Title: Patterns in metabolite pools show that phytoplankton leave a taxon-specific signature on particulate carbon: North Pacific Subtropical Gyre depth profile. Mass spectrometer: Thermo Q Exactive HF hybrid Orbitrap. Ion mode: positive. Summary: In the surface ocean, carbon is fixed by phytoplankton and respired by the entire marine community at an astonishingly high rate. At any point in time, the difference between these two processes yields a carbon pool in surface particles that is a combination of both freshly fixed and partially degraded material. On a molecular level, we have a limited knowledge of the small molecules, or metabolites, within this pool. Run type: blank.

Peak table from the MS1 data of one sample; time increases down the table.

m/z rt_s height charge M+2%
199.988 556 3.7e5 - -
333.206 557 3.7e5 1 -
351.217 557 3.0e5 1 -
368.244 557 1.3e5 1 -
373.199 557 9.6e4 1 -
305.211 557 7.4e4 1 -
407.243 557 5.0e4 - -
447.238 557 5.0e4 1 -
199.988 560 3.9e5 - -
401.233 561 1.8e5 1 -
290.639 561 5.5e4 2 -
460.195 561 5.3e4 1 -
436.270 561 2.5e5 1 -
441.225 561 7.7e4 1 -
463.269 561 5.0e4 1 -
498.307 562 6.3e4 - -
403.248 563 6.7e4 1 -
156.991 563 2.7e5 - -
156.991 565 9.9e4 - -
313.180 566 7.9e4 1 -
136.062 566 2.4e5 - -
141.047 566 1.6e5 - -
127.039 566 6.7e4 - -
327.159 566 5.1e4 - -
331.191 567 9.2e4 1 -
301.180 567 3.5e5 1 -
156.991 567 9.7e4 - -
317.175 567 5.0e4 - -
355.227 568 1.6e5 1 -
327.232 568 7.5e4 1 -
298.625 568 7.1e4 - -
156.991 570 9.4e4 - -
385.238 570 5.3e4 1 -
467.301 570 7.8e4 1 -
484.328 570 7.0e4 1 -
442.259 571 7.6e4 - -
401.233 572 3.6e5 1 -
290.639 572 2.0e5 2 -
373.238 572 1.1e5 1 -
417.228 572 1.1e5 1 -
403.248 572 7.8e4 1 -
383.222 572 1.7e5 1 -
434.254 572 6.7e4 1 -
156.991 573 9.3e4 - -
141.047 573 7.5e4 - -
199.988 574 3.8e5 1 -
223.064 574 4.9e4 - -
297.243 575 7.3e4 1 -
156.991 575 9.3e4 - -
331.191 576 1.6e5 1 -
405.264 576 6.2e4 1 -
441.225 576 5.5e4 - -
436.270 576 5.0e4 - -
556.370 577 5.7e4 1 -
199.988 577 3.8e5 - -
297.185 578 8.2e4 1 -
377.233 578 6.5e4 1 -
431.243 579 1.8e5 1 -
484.328 579 6.3e4 1 -
467.301 579 5.5e4 1 -
389.233 579 1.6e5 1 -
371.222 579 6.7e4 - -
353.211 579 5.0e4 - -
156.991 581 5.6e5 - -
171.993 581 3.6e5 - -
181.015 581 2.8e5 - -
139.988 581 2.8e5 - -
158.986 581 2.1e5 - -
198.017 581 1.5e5 - -
183.010 581 1.0e5 - -
141.984 581 9.5e4 - -
207.018 581 5.6e4 - -
128.951 581 4.9e4 - -
184.986 581 4.9e4 - -
419.243 581 2.4e5 1 -
436.270 581 1.8e5 1 -
355.227 581 1.4e5 1 -
442.259 581 6.4e4 1 -
325.201 582 5.1e4 - -
156.991 583 1.0e5 - -
301.180 583 9.3e4 1 -
335.222 584 1.0e5 1 -
149.060 584 8.4e4 - -
353.233 584 5.3e4 - -
230.248 585 1.7e5 1 -
304.691 585 1.4e5 - -
315.196 587 2.9e5 1 -
333.206 587 9.3e4 1 -
317.211 587 1.8e5 1 -
433.259 587 6.2e4 1 -
358.238 588 1.2e5 1 -
156.991 589 1.1e5 - -
308.280 589 7.3e4 - -
291.253 589 5.6e4 - -
299.258 589 1.4e5 1 -
403.248 590 3.6e5 1 3
219.174 591 5.0e4 - -
204.139 591 5.3e5 1 -
401.233 592 1.4e5 1 -
418.259 592 9.2e4 1 -
436.270 592 7.0e4 1 -
419.243 592 7.7e4 1 -
355.227 592 5.0e4 - -
200.201 593 5.6e4 - -
156.991 594 1.0e5 - -
431.243 594 2.7e5 1 -
313.180 594 1.9e5 1 -
199.988 596 5.8e5 1 -
447.238 596 9.8e4 1 -
233.154 597 2.7e5 1 -
419.243 598 9.8e4 1 -
274.036 599 5.4e4 - -
156.991 600 1.6e5 - -
238.615 601 9.1e4 2 -
413.233 602 8.3e4 1 -
296.639 602 5.4e4 2 -
401.233 602 3.3e5 1 -
277.133 602 7.2e4 2 -
442.259 602 6.9e4 1 -
385.238 602 5.5e4 - -
327.232 602 5.5e4 - -
455.241 602 1.3e5 1 -
373.238 602 1.1e5 1 -
297.646 602 1.1e5 2 -
305.633 602 7.1e4 2 -
415.248 602 6.1e4 1 -
355.227 603 4.9e4 1 -
111.021 603 5.0e5 - -
156.991 603 2.0e5 - -
303.884 603 7.3e4 - -
170.469 603 6.9e4 - -
306.248 604 9.5e4 1 -
197.993 604 5.1e4 - -
365.233 604 4.9e4 - -
227.983 605 2.5e5 1 -
190.983 605 7.9e4 - -
132.035 605 6.8e4 - -
448.270 605 6.6e4 1 -
255.232 607 1.3e5 1 -
259.165 609 6.3e4 - -
398.227 609 5.8e4 - -
331.227 609 6.9e4 1 -
388.251 610 5.5e4 1 -
355.227 611 8.3e4 1 -
373.238 611 5.4e4 - -
450.286 611 1.7e5 1 -
214.253 612 6.3e4 - -
431.280 612 5.9e4 1 -
365.233 612 2.0e5 1 -
347.222 612 1.0e5 1 -
487.306 612 9.3e4 1 -
387.215 612 7.8e4 1 -
382.259 612 7.4e4 1 -
419.279 612 7.0e4 1 -
353.211 613 5.0e4 1 -
319.227 613 1.1e5 1 -
371.222 613 5.0e4 - -
277.180 614 5.7e5 1 -
373.201 614 1.5e5 1 -
221.117 614 1.1e5 1 -
147.044 614 5.7e4 - -
306.248 614 2.0e5 1 -
387.253 614 1.2e5 1 -
415.248 615 5.0e5 1 4
297.646 615 2.8e5 2 -
285.119 615 2.2e5 2 -
277.133 615 1.5e5 2 -
305.632 615 7.6e4 2 -
327.232 615 5.4e4 - -
403.248 616 2.3e5 1 -
399.251 616 4.0e5 1 -
95.050 617 1.3e5 - -
618.328 617 6.3e4 1 -
623.283 617 6.2e4 1 -
305.269 618 1.9e5 1 -
327.251 618 7.6e4 - -
322.295 618 2.1e5 1 -
261.243 619 1.6e5 1 -
419.280 619 1.6e5 1 -
522.343 619 6.1e4 1 -
380.248 619 5.8e4 - -
505.317 619 1.8e5 1 -
487.306 619 6.3e4 1 -
365.136 620 6.1e4 1 -
163.076 620 6.3e4 - -
305.242 620 5.4e4 - -
306.248 621 5.0e5 1 -
293.175 623 1.2e5 - -
271.227 623 2.7e5 1 -
319.227 623 9.3e4 1 -
466.317 623 5.2e4 - -
355.227 623 5.9e4 - -
433.259 624 5.3e5 1 4
450.286 624 4.9e5 1 4
455.241 624 1.5e5 1 -
478.317 624 9.7e4 1 -
347.275 624 8.6e4 1 -
277.133 624 5.2e4 - -
415.248 624 3.9e5 1 -
425.230 624 1.1e5 1 -
